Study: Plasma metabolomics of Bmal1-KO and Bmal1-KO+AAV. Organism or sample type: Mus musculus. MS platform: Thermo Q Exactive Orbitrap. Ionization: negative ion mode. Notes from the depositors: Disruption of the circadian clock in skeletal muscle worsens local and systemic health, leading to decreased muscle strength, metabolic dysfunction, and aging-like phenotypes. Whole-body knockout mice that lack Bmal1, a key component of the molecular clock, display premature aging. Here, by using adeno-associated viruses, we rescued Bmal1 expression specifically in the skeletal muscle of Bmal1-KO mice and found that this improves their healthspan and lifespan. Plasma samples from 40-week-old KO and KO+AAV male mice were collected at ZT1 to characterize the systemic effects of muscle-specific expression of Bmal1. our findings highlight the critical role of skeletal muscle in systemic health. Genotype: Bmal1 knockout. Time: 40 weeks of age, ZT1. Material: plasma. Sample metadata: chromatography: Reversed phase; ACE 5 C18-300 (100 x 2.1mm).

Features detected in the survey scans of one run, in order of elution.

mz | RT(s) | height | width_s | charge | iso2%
201.001 | 69 | 4.0e5 | 3 | - | -
121.029 | 69 | 1.9e5 | 18 | - | -
343.040 | 69 | 1.7e5 | 3 | - | -
199.805 | 69 | 1.7e5 | 4 | - | -
408.014 | 69 | 1.2e5 | 4 | - | -
248.932 | 69 | 1.0e5 | 4 | - | -
182.007 | 69 | 6.8e5 | 4 | - | -
222.983 | 69 | 3.0e5 | 3 | - | -
152.996 | 69 | 2.7e5 | 3 | - | -
550.163 | 69 | 1.1e5 | 3 | - | -
178.054 | 69 | 1.0e5 | 3 | - | -
255.940 | 70 | 1.0e5 | 4 | - | -
217.983 | 70 | 7.9e5 | 4 | 1 | 34
231.062 | 70 | 5.5e5 | 4 | - | -
241.962 | 70 | 1.1e5 | 4 | - | -
239.966 | 70 | 3.6e5 | 4 | - | -
228.012 | 70 | 1.4e5 | 4 | - | -
249.994 | 70 | 1.3e5 | 3 | - | -
416.142 | 70 | 3.8e5 | 6 | 1 | -
204.004 | 70 | 2.3e5 | 3 | - | -
152.884 | 70 | 1.9e5 | 5 | - | -
175.024 | 70 | 5.0e5 | 5 | - | -
150.886 | 70 | 1.8e5 | 4 | - | -
172.073 | 71 | 4.1e5 | 3 | 1 | -
240.099 | 71 | 1.6e5 | 3 | - | -
332.146 | 71 | 1.4e5 | 4 | 1 | -
88.040 | 71 | 1.3e5 | 5 | - | -
94.925 | 71 | 8.6e5 | 11 | - | -
149.045 | 71 | 3.5e5 | 4 | - | -
110.899 | 71 | 2.0e5 | 12 | - | -
72.992 | 71 | 1.6e5 | 4 | - | -
161.022 | 71 | 1.6e5 | 5 | - | -
453.121 | 71 | 1.5e5 | 4 | - | -
454.116 | 71 | 2.5e5 | 5 | - | -
154.919 | 71 | 2.2e5 | 5 | - | -
259.093 | 71 | 1.2e5 | 3 | - | -
174.030 | 71 | 2.5e5 | 3 | - | -
136.040 | 71 | 1.6e5 | 3 | - | -
192.981 | 71 | 4.4e5 | 3 | - | -
222.008 | 71 | 2.6e5 | 5 | - | -
110.970 | 71 | 2.2e5 | 12 | - | -
389.113 | 71 | 1.5e5 | 2 | - | -
452.118 | 72 | 6.4e5 | 5 | - | -
520.171 | 72 | 3.7e5 | 3 | 1 | -
180.030 | 72 | 3.0e5 | 2 | - | -
345.994 | 72 | 1.8e5 | 3 | - | -
580.108 | 72 | 1.0e5 | 3 | - | -
204.984 | 72 | 5.6e5 | 3 | 1 | 38
98.007 | 72 | 5.5e5 | 3 | - | -
163.025 | 72 | 5.3e5 | 5 | 1 | -
214.065 | 72 | 3.7e5 | 3 | - | -
157.026 | 72 | 2.4e5 | 3 | - | -
173.009 | 72 | 2.3e5 | 2 | - | -
326.047 | 72 | 2.1e5 | 3 | - | -
194.997 | 72 | 1.6e5 | 2 | - | -
242.940 | 72 | 1.1e5 | 3 | - | -
444.155 | 72 | 1.0e5 | 3 | - | -
542.153 | 72 | 6.9e5 | 3 | 1 | 9
182.976 | 72 | 2.4e5 | 3 | - | -
302.013 | 72 | 1.8e5 | 3 | - | -
296.134 | 72 | 1.3e5 | 3 | - | -
771.240 | 72 | 1.1e5 | 2 | 1 | -
193.005 | 72 | 1.1e5 | 3 | - | -
226.966 | 72 | 7.3e5 | 3 | 1 | 36
457.169 | 72 | 5.1e5 | 2 | 1 | 11
236.995 | 72 | 4.5e5 | 3 | 1 | -
200.965 | 72 | 3.8e5 | 13 | - | -
564.135 | 72 | 2.8e5 | 3 | 1 | -
318.076 | 72 | 2.6e5 | 3 | 1 | -
493.146 | 72 | 2.1e5 | 2 | 1 | 42
252.046 | 72 | 1.6e5 | 4 | - | -
364.055 | 72 | 1.5e5 | 3 | - | -
197.022 | 72 | 1.4e5 | 3 | - | -
200.032 | 72 | 1.2e5 | 3 | - | -
558.126 | 72 | 1.1e5 | 3 | 1 | -
479.151 | 72 | 1.0e5 | 2 | 1 | -
293.049 | 72 | 6.9e5 | 2 | 1 | -
296.068 | 72 | 5.4e5 | 3 | 1 | -
209.000 | 72 | 1.8e5 | 3 | - | -
354.028 | 72 | 1.6e5 | 3 | - | -
170.011 | 72 | 1.0e5 | 3 | - | -
277.054 | 73 | 1.4e5 | 2 | - | -
374.102 | 73 | 1.0e5 | 4 | - | -
226.978 | 73 | 4.2e5 | 2 | - | -
348.123 | 73 | 1.6e5 | 2 | 1 | -
142.992 | 73 | 1.5e5 | 3 | - | -
176.056 | 73 | 5.0e5 | 3 | 1 | -
218.066 | 73 | 2.3e5 | 3 | - | -
180.973 | 73 | 2.0e5 | 6 | - | -
248.960 | 73 | 1.9e5 | 3 | - | -
176.993 | 73 | 6.6e5 | 3 | - | -
190.036 | 73 | 2.4e5 | 4 | - | -
128.960 | 73 | 1.8e5 | 7 | - | -
104.954 | 74 | 4.7e5 | 12 | - | -
220.939 | 74 | 1.2e5 | 7 | - | -
187.022 | 74 | 3.7e5 | 3 | - | -
178.990 | 74 | 2.1e5 | 3 | - | -
187.109 | 74 | 1.4e5 | 3 | - | -
236.059 | 74 | 2.1e5 | 3 | - | -
168.963 | 75 | 1.8e5 | 2 | - | -
164.927 | 75 | 1.2e5 | 6 | - | -
174.956 | 75 | 2.3e5 | 3 | - | -
234.983 | 75 | 1.5e5 | 3 | - | -
213.001 | 75 | 1.4e5 | 2 | - | -
164.947 | 75 | 1.3e5 | 3 | - | -
202.973 | 75 | 4.4e5 | 4 | 1 | 35
385.136 | 75 | 1.2e5 | 5 | - | -
212.968 | 76 | 1.6e5 | 2 | - | -
197.808 | 76 | 1.4e5 | 2 | - | -
224.999 | 76 | 1.4e5 | 1 | - | -
169.061 | 76 | 3.3e5 | 3 | - | -
224.955 | 76 | 2.6e5 | 3 | - | -
353.010 | 76 | 2.4e5 | 7 | 1 | -
172.985 | 76 | 1.6e5 | 5 | - | -
195.811 | 76 | 1.5e5 | 2 | - | -
254.981 | 76 | 1.4e5 | 2 | - | -
158.015 | 76 | 1.3e5 | 2 | - | -
258.996 | 76 | 3.4e5 | 1 | - | -
164.954 | 76 | 1.7e5 | 1 | - | -
231.048 | 76 | 1.4e5 | 2 | - | -
190.017 | 76 | 1.2e5 | 3 | - | -
161.009 | 76 | 1.1e5 | 2 | - | -
260.993 | 76 | 1.1e5 | 1 | - | -
178.920 | 76 | 1.0e5 | 1 | - | -
203.067 | 76 | 4.5e5 | 7 | - | -
208.973 | 76 | 4.2e5 | 13 | - | -
162.957 | 76 | 3.8e5 | 2 | - | -
267.023 | 76 | 3.6e5 | 3 | - | -
173.994 | 76 | 1.8e5 | 3 | - | -
245.024 | 76 | 1.4e5 | 2 | - | -
252.018 | 77 | 3.6e5 | 3 | - | -
156.013 | 77 | 3.2e5 | 3 | - | -
375.021 | 77 | 1.1e5 | 2 | - | -
258.109 | 77 | 9.9e4 | 3 | - | -
245.041 | 77 | 6.3e5 | 4 | - | -
241.980 | 77 | 1.9e5 | 1 | - | -
315.117 | 77 | 1.3e5 | 1 | - | -
229.083 | 77 | 5.4e5 | 3 | - | -
174.088 | 77 | 4.5e5 | 3 | - | -
286.104 | 77 | 4.4e5 | 2 | - | -
227.031 | 77 | 2.4e5 | 2 | - | -
96.969 | 77 | 1.8e5 | 13 | - | -
296.098 | 77 | 1.7e5 | 3 | - | -
235.038 | 77 | 1.6e5 | 5 | - | -
425.031 | 77 | 1.5e5 | 4 | - | -
173.009 | 77 | 8.3e5 | 9 | - | -
269.025 | 77 | 5.6e5 | 12 | - | -
117.019 | 77 | 4.4e5 | 4 | - | -
74.024 | 77 | 8.2e5 | 3 | - | -
173.057 | 77 | 5.1e5 | 3 | - | -
126.998 | 77 | 3.8e5 | 4 | - | -
369.005 | 77 | 3.6e5 | 11 | - | -
158.046 | 77 | 1.9e5 | 4 | - | -
244.022 | 77 | 1.8e5 | 3 | - | -
177.040 | 78 | 4.5e5 | 3 | - | -
258.096 | 78 | 3.5e5 | 2 | - | -
232.975 | 78 | 3.4e5 | 6 | - | -
135.030 | 78 | 3.3e5 | 4 | - | -
72.992 | 78 | 1.9e5 | 3 | - | -
121.014 | 78 | 1.1e5 | 1 | - | -
481.068 | 78 | 2.3e5 | 2 | - | -
125.001 | 78 | 9.1e5 | 5 | - | -
313.050 | 78 | 6.3e5 | 5 | - | -
307.034 | 78 | 4.4e5 | 7 | - | -
188.045 | 78 | 6.4e5 | 5 | - | -
284.038 | 78 | 2.2e5 | 2 | - | -
234.983 | 78 | 2.2e5 | 1 | - | -
149.009 | 78 | 3.6e5 | 4 | - | -
218.015 | 78 | 1.8e5 | 4 | - | -
92.031 | 79 | 2.6e5 | 4 | - | -
105.019 | 79 | 2.6e5 | 3 | - | -
71.013 | 79 | 6.2e5 | 5 | - | -
323.007 | 79 | 1.8e5 | 1 | - | -
381.039 | 79 | 1.8e5 | 2 | - | -
294.983 | 79 | 2.2e5 | 3 | - | -
219.009 | 79 | 2.1e5 | 2 | - | -
189.046 | 79 | 1.0e5 | 3 | - | -
263.008 | 79 | 3.5e5 | 11 | - | -
203.014 | 80 | 5.8e5 | 7 | - | -
221.012 | 80 | 4.0e5 | 3 | - | -
96.969 | 80 | 2.6e5 | 2 | - | -
231.967 | 80 | 2.1e5 | 3 | - | -
88.952 | 80 | 7.2e5 | 1 | - | -
147.085 | 80 | 1.4e5 | 1 | - | -
203.103 | 81 | 8.9e5 | 2 | - | -
259.033 | 81 | 1.9e5 | 2 | - | -
311.047 | 81 | 1.5e5 | 1 | - | -
246.005 | 81 | 2.7e5 | 2 | - | -
299.049 | 81 | 2.3e5 | 2 | - | -
114.019 | 81 | 2.2e5 | 2 | - | -
321.031 | 81 | 2.0e5 | 2 | - | -
210.044 | 81 | 1.9e5 | 2 | - | -
199.033 | 81 | 1.7e5 | 2 | - | -
287.037 | 81 | 1.2e5 | 1 | - | -
285.081 | 81 | 1.2e5 | 1 | - | -
167.023 | 81 | 2.7e5 | 2 | - | -
172.025 | 81 | 1.9e5 | 2 | - | -
96.969 | 81 | 1.7e5 | 38 | - | -
355.073 | 81 | 1.4e5 | 2 | - | -
169.019 | 81 | 1.3e5 | 1 | - | -
